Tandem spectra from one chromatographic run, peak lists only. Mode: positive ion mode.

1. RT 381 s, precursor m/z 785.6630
86.098 4
125.000 10
184.073 100
184.961 3
185.075 41
522.354 3
523.358 4
602.519 2
783.080 16

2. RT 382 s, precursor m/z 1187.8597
184.074 14
782.557 13
784.582 92
785.587 50
786.593 9
806.568 100
807.574 58
808.582 26
809.590 16
1187.853 96

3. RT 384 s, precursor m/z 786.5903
86.098 1
125.000 2
184.073 24
185.076 13
186.078 6
784.075 2
786.588 100

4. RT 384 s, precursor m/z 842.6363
184.073 13
784.583 100
842.630 26

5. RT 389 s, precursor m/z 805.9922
184.073 81
623.494 19
747.487 26
781.573 4
784.578 100
785.580 57
786.560 4
786.594 23
796.597 5
797.586 5

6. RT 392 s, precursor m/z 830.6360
184.072 19
647.499 9
743.580 5
771.491 11
772.583 100
830.639 22

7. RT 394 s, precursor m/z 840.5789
184.072 3
369.333 1
635.524 1
655.564 15
657.520 4
780.487 1
781.512 15
782.565 15
837.926 1
840.576 100

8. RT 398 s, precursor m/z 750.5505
361.271 6
364.261 16
387.288 39
390.276 5
609.522 100

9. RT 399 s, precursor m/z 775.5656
184.074 12
385.271 80
386.275 100
390.276 53
391.278 36
509.288 7
634.526 49
757.543 6
760.578 7
768.580 5

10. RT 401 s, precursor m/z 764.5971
184.073 11
185.076 6
186.078 6
187.081 1
579.534 14
762.151 1
764.594 100

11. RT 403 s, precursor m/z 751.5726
361.274 92
362.278 100
364.261 12
387.290 23
388.294 29
390.277 71
391.281 64
485.286 12
610.527 85
733.536 12

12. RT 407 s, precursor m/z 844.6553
184.073 21
786.598 100

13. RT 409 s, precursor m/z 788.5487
86.098 2
125.000 6
184.073 100
185.076 50
186.078 25
786.086 10

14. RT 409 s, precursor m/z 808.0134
184.073 62
185.077 8
603.527 3
749.506 6
786.598 73
787.605 100
788.608 51

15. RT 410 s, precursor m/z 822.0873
124.999 5
184.073 100
185.076 14
649.507 5
774.517 6
788.601 5
808.576 5
810.606 22
811.607 25
822.081 18

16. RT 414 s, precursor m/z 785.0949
125.000 4
184.072 100
185.076 7
749.510 2
750.508 2
760.577 6
761.594 8
782.567 9
783.577 7
785.087 6

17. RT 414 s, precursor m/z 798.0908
184.072 100
185.077 11
625.513 9
626.515 9
749.507 15
750.510 13
786.594 93
787.598 90
788.601 4
798.085 36

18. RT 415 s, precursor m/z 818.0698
184.072 12
502.328 7
506.370 6
627.524 4
758.506 6
759.565 4
759.610 4
760.580 7
810.598 4
818.073 100

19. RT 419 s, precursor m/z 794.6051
184.073 17
653.549 37
794.598 100

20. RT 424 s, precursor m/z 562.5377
89.061 3
133.086 4
195.122 28
264.267 3
265.180 2
363.312 3
377.332 3
517.463 11
560.741 2
562.540 100

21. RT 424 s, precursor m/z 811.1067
124.998 4
184.073 100
185.075 3
808.590 2
809.568 2

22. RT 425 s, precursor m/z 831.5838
184.073 11
280.095 2
506.342 2
629.550 2
748.574 2
772.515 2
772.563 4
773.599 6
773.622 9
831.593 100

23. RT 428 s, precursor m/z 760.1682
125.000 2
184.073 100
185.075 3
741.625 3

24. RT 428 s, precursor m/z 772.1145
184.072 100
185.075 10
598.554 7
630.550 7
722.542 12
759.633 27
762.598 51
763.595 14
764.604 10
772.105 15

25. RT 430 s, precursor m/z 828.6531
184.073 17
729.565 2
770.601 100
828.646 64

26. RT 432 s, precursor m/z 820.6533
184.073 74
579.536 5
580.538 21
720.553 3
721.553 17
761.537 4
762.600 100

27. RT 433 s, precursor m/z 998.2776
267.000 3
281.049 11
341.014 5
355.073 26
371.101 24
429.090 13
445.123 14
503.114 6
963.256 11
998.283 100

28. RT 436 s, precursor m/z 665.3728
215.142 13
271.210 12
279.116 14
335.176 10
353.191 8
493.188 8
567.260 32
605.313 71
623.324 100
665.372 33

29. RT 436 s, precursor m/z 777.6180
184.074 12
185.078 4
385.274 6
386.281 7
392.293 4
393.299 3
579.524 4
636.549 8
743.526 2
777.617 100

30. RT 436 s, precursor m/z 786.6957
86.098 2
125.000 5
184.073 100
185.076 33
768.645 12
784.134 6

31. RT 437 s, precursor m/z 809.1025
184.074 100
624.565 21
625.568 67
748.567 31
749.559 72
750.551 26
784.565 21
786.651 16
788.620 22
809.095 98

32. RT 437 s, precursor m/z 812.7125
86.098 2
125.000 7
184.073 100
185.076 40
794.659 19
810.072 9

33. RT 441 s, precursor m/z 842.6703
184.073 33
783.526 12
784.582 34
786.599 100

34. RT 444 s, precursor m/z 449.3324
59.063 47
162.947 14
222.019 4
250.254 13
264.273 4
350.346 15
410.310 21
419.312 100
419.816 4
449.338 65

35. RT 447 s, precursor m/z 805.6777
184.072 17
622.606 1
664.575 1
746.470 1
746.601 3
747.607 5
773.658 1
795.635 1
796.627 1
805.669 100

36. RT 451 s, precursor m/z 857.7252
184.073 18
758.564 2
799.663 100

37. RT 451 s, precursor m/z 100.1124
53.042 4
55.058 100
83.088 67
100.115 58

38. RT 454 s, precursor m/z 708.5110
439.203 4
495.265 18
551.327 22
607.390 33
663.451 73
667.236 5
708.510 100

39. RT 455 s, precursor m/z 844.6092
184.074 11
659.585 2
682.639 3
785.546 12
786.601 100

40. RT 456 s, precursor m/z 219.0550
54.988 11
71.954 4
98.976 100
158.997 23
159.035 50

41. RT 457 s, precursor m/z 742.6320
100.113 28
184.072 100
337.264 22
337.284 7
601.516 60
627.523 45
671.479 14
689.503 9
707.513 67
742.638 72

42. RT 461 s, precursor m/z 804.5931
184.072 4
384.049 1
385.273 22
420.323 11
508.281 1
621.492 1
663.568 7
745.491 1
746.610 3
804.583 100

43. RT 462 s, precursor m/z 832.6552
184.073 6
612.607 3
630.618 3
652.623 2
670.635 6
691.601 2
773.505 1
774.634 24
803.124 4
832.656 100

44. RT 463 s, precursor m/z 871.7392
184.073 15
812.558 2
813.682 100
871.732 16

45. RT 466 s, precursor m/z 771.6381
184.074 4
264.268 3
612.607 15
630.616 53
710.582 2
753.625 8
771.629 100

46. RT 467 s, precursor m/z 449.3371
59.063 91
194.081 8
350.350 14
366.216 7
366.255 4
419.304 11
419.324 19
419.816 11
428.813 28
449.337 100

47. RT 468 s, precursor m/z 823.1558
184.073 53
750.572 22
751.578 42
763.527 27
764.586 27
776.582 14
777.587 15
809.652 100
810.646 76
823.151 99

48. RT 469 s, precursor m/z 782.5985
184.072 100
337.273 39
361.271 5
362.278 6
363.278 5
421.329 5
446.338 28
460.280 4
599.497 6
641.583 96

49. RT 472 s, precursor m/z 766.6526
184.074 5
236.234 1
252.265 1
264.268 10
574.588 1
581.539 2
586.587 6
588.610 2
604.603 2
766.653 100

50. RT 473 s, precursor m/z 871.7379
184.073 16
813.683 100
871.735 17

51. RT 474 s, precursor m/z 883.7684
184.071 8
604.602 11
764.591 10
766.654 24
784.579 4
784.661 13
823.662 71
824.638 7
825.648 100
876.698 4

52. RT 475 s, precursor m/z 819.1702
184.073 82
760.586 15
764.586 21
765.590 16
776.590 28
801.681 87
802.682 72
813.680 80
814.684 85
819.167 100

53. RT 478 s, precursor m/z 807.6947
184.073 4
359.259 1
387.289 2
388.292 2
420.324 1
449.359 1
624.624 5
666.587 2
748.617 20
807.689 100

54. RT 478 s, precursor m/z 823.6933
640.599 50
764.591 100
821.036 2

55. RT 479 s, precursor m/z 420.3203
149.025 3
162.947 10
222.020 9
264.271 5
312.999 9
325.042 11
367.340 3
403.135 3
411.315 19
420.318 100

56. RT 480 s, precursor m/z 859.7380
184.073 18
801.681 100
859.726 25

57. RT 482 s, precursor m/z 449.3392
59.063 73
100.109 3
127.084 2
350.348 4
366.195 4
420.319 4
449.340 100

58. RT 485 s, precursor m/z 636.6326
59.064 6
264.268 43
282.279 10
337.267 7
339.291 7
537.533 23
600.615 9
601.518 11
618.620 100
636.635 91

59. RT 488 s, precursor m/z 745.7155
184.072 3
262.252 12
264.268 7
610.591 10
628.600 100
646.613 34
745.713 31

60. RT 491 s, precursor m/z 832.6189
184.072 6
385.273 13
448.357 10
508.258 1
649.504 1
691.602 6
773.499 2
774.631 1
827.688 1
832.612 100

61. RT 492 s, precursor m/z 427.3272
100.116 2
136.930 1
162.946 15
184.066 2
222.017 3
264.268 11
397.769 1
406.339 3
418.320 20
427.325 100

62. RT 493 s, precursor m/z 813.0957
184.073 100
264.269 10
650.646 8
788.586 14
794.686 36
808.576 8
809.588 8
809.632 16
810.595 16
810.685 8

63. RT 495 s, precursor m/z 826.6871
184.073 42
654.615 11
767.600 2
768.589 4
778.608 27
815.697 100
816.701 3

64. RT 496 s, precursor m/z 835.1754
361.273 1
474.367 1
614.622 2
615.630 1
632.635 3
633.637 2
693.617 1
805.638 5
832.500 1
835.174 100

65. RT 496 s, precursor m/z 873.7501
184.074 16
786.603 2
815.700 100
873.752 18

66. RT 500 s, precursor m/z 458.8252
86.098 2
125.003 2
166.064 3
315.712 2
343.193 81
369.206 2
428.330 6
428.812 2
428.832 5
458.826 100

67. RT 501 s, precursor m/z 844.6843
184.073 13
351.136 1
407.199 1
664.661 1
682.670 3
786.596 13
792.617 1
827.665 2
837.682 3
844.679 100

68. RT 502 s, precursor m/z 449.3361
59.063 63
127.095 2
162.943 3
287.218 3
324.158 3
350.344 24
419.323 6
419.348 7
428.835 4
449.339 100

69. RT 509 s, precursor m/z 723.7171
236.239 12
369.351 34
370.355 50
604.603 10
605.603 27
606.610 100
608.576 11
624.619 39
688.572 9
723.717 66

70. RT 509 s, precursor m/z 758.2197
147.065 2
207.032 2
221.084 3
281.051 17
341.017 7
355.069 6
415.035 6
429.089 9
503.106 14
758.220 100

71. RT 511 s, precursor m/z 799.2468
59.065 9
184.073 12
782.545 5
799.248 100

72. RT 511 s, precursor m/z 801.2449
59.064 12
184.072 31
219.171 10
770.146 2
783.665 4
801.238 100

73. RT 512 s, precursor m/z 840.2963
100.111 17
184.069 8
780.564 7
780.610 5
780.649 5
840.289 100

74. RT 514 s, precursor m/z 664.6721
59.062 13
278.286 10
279.288 13
280.291 8
565.567 16
608.388 7
628.620 7
629.533 35
646.641 100
647.660 9

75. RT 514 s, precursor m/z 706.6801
59.063 9
333.278 4
385.345 12
547.468 3
607.621 10
629.537 2
630.611 3
671.564 4
689.571 5
706.679 100

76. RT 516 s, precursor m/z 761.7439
184.073 30
185.076 5
264.269 14
278.284 4
310.310 3
626.619 8
644.629 100
662.643 29
744.554 6
761.747 24

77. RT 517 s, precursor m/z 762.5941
100.114 1
184.073 12
264.269 1
621.613 3
644.627 2
645.634 13
663.452 1
663.647 5
745.554 1
762.590 100

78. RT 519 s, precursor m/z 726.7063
59.064 6
88.113 23
369.347 18
370.351 7
620.625 7
621.625 13
627.632 9
708.647 6
709.610 10
726.711 100

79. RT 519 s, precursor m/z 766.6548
88.113 8
184.073 4
308.294 26
361.272 15
581.539 4
625.505 2
707.494 2
748.525 2
749.528 1
766.649 100

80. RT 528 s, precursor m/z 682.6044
367.337 11
383.315 12
385.345 74
409.332 10
411.340 4
577.515 8
646.643 11
664.657 71
665.458 23
682.607 100

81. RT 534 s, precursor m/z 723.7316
74.099 11
88.114 5
264.268 6
282.276 3
608.563 7
632.631 40
636.645 5
650.640 14
663.446 8
723.729 100

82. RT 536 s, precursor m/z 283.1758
102.968 56
114.963 100
162.990 31
163.028 24
171.022 30
196.147 28
223.046 21
224.134 21
227.086 45
241.141 24

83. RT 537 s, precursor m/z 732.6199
88.114 27
120.995 7
184.073 100
373.269 6
463.300 7
547.335 8
646.649 11
672.606 7
674.638 11
715.586 38

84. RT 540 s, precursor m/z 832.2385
184.072 1
221.083 3
281.049 6
341.018 2
355.069 19
415.030 2
429.086 3
503.104 4
577.121 2
832.235 100

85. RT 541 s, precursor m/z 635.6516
266.284 10
267.284 6
284.291 2
285.288 2
368.383 2
369.389 4
562.420 1
617.615 3
617.644 19
635.654 100

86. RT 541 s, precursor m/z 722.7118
59.063 11
184.072 2
452.224 1
605.641 2
607.566 3
622.641 2
623.647 9
646.646 3
704.674 1
722.709 100

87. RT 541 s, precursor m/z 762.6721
100.112 15
184.073 54
185.074 4
186.079 2
369.344 2
446.365 5
600.503 2
645.551 3
663.451 4
762.667 100

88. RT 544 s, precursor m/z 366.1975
88.113 31
100.112 3
181.061 3
201.046 9
223.064 3
223.109 7
279.093 100
282.176 3
324.202 4
366.200 29

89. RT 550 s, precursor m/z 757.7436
55.058 2
83.087 7
100.113 77
337.241 2
338.244 2
697.586 7
755.320 2
757.739 100

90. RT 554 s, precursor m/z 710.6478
369.351 93
437.363 63
465.390 10
523.473 21
551.501 100
595.543 4
637.666 7
647.568 7
692.629 15
692.690 10

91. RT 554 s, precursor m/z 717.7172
59.063 100
60.065 16
60.084 29
88.112 13
184.072 58
259.196 17
265.189 10
370.346 10
640.629 37
699.604 10

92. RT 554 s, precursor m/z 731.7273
74.098 24
88.116 3
102.127 5
184.073 45
264.272 18
614.614 25
614.632 10
713.612 8
713.713 9
731.726 100

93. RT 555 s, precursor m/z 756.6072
100.114 5
184.073 6
337.240 12
397.296 1
416.320 1
573.471 1
696.587 20
738.543 1
739.573 1
756.599 100

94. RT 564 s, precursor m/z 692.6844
264.269 15
278.283 6
282.278 5
292.296 10
310.313 3
656.659 11
674.679 100
692.689 33

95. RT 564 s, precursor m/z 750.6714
88.114 11
451.374 1
453.390 1
477.390 4
479.409 3
505.430 2
522.518 1
549.486 16
651.679 4
750.662 100

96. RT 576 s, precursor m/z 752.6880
88.113 27
453.393 84
467.409 25
479.409 100
481.423 27
493.422 42
507.431 21
535.473 36
563.502 22
577.515 79

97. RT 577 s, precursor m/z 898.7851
83.087 7
100.113 100
589.518 7
598.492 6
617.452 5
618.455 12
619.467 8
620.470 18
895.817 7
895.894 6

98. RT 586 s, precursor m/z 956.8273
88.113 2
100.113 3
797.651 2
798.670 4
873.684 6
874.693 100
898.684 3
898.706 7
939.727 2

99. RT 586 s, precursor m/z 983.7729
88.114 25
325.214 27
637.476 40
639.494 11
898.693 58
900.731 10
901.715 100
923.695 93
925.716 43
939.698 49

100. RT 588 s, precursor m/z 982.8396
824.681 7
897.673 3
899.703 4
900.710 100
924.696 3
924.727 6
965.744 2

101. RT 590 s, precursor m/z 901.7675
83.087 8
100.113 100
101.116 16
590.521 7
620.464 5
621.476 7
622.484 4
623.494 5
898.878 3
898.925 4

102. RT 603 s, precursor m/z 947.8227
599.500 16
600.502 27
601.516 62
602.519 100
625.516 23
626.519 64
648.503 36
649.516 15
650.518 33
930.756 59

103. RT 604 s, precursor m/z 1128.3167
221.084 3
281.051 4
295.102 1
341.018 2
355.068 11
415.037 1
429.086 11
503.105 5
1111.276 2
1128.310 100

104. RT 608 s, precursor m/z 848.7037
548.474 46
549.481 71
550.489 85
551.494 91
574.490 75
575.494 100
576.505 59
577.509 67
602.520 36
603.524 48

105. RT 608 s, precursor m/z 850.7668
550.484 8
551.488 12
552.496 9
553.499 7
575.491 10
576.496 11
577.500 11
578.509 7
579.511 6
850.761 100

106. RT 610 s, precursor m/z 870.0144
264.262 19
563.530 54
565.513 14
572.452 14
575.519 41
599.497 28
782.570 96
852.727 100
866.958 34

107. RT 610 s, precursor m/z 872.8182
261.222 12
263.237 10
313.274 8
573.485 61
575.500 100
577.515 51
599.500 93
601.515 45
837.731 18
855.739 91

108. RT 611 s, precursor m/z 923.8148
575.504 33
576.507 53
601.518 57
602.522 100
603.535 37
604.538 69
623.502 27
624.507 55
626.522 40
906.761 77

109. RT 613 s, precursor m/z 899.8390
576.505 19
599.500 62
600.503 85
601.516 55
602.518 76
603.532 42
604.534 61
626.520 22
864.750 20
882.758 100

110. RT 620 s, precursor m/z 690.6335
147.116 2
369.349 43
370.354 100
371.358 62
673.575 3

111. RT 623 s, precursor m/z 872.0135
573.494 52
575.490 42
575.516 38
576.516 42
577.523 53
597.505 28
598.492 64
600.504 54
601.525 100
854.840 43

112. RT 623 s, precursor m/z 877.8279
575.500 13
576.505 47
577.510 89
578.515 100
579.524 76
580.527 59
602.521 45
603.525 89
604.527 79
860.768 26

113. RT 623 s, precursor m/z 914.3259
608.857 4
609.865 40
610.872 44
611.878 34
612.884 20
613.889 8
614.891 1
914.324 100

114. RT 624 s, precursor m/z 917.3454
611.879 16
612.883 92
613.890 68
614.894 10
917.342 100

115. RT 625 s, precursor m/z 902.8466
578.520 15
600.504 35
601.511 59
602.520 79
603.525 100
604.535 69
605.539 79
607.556 16
629.541 19
885.779 63

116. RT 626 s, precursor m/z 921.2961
577.501 2
613.857 1
614.888 4
615.891 8
616.882 1
616.905 7
633.869 1
905.751 10
918.320 2
921.291 100

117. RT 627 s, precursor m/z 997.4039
88.077 10
88.113 26
100.113 6
993.670 6
997.406 100

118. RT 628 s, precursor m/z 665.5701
147.116 3
161.132 3
243.210 2
367.337 4
368.338 6
369.351 72
370.355 100

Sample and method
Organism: Homo sapiens
This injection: clinical group: scleroderma, low risk of PAH; method: reversed-phase LC-MS, positive mode, QTOF; treatment: rest; material: plasma
Dataset: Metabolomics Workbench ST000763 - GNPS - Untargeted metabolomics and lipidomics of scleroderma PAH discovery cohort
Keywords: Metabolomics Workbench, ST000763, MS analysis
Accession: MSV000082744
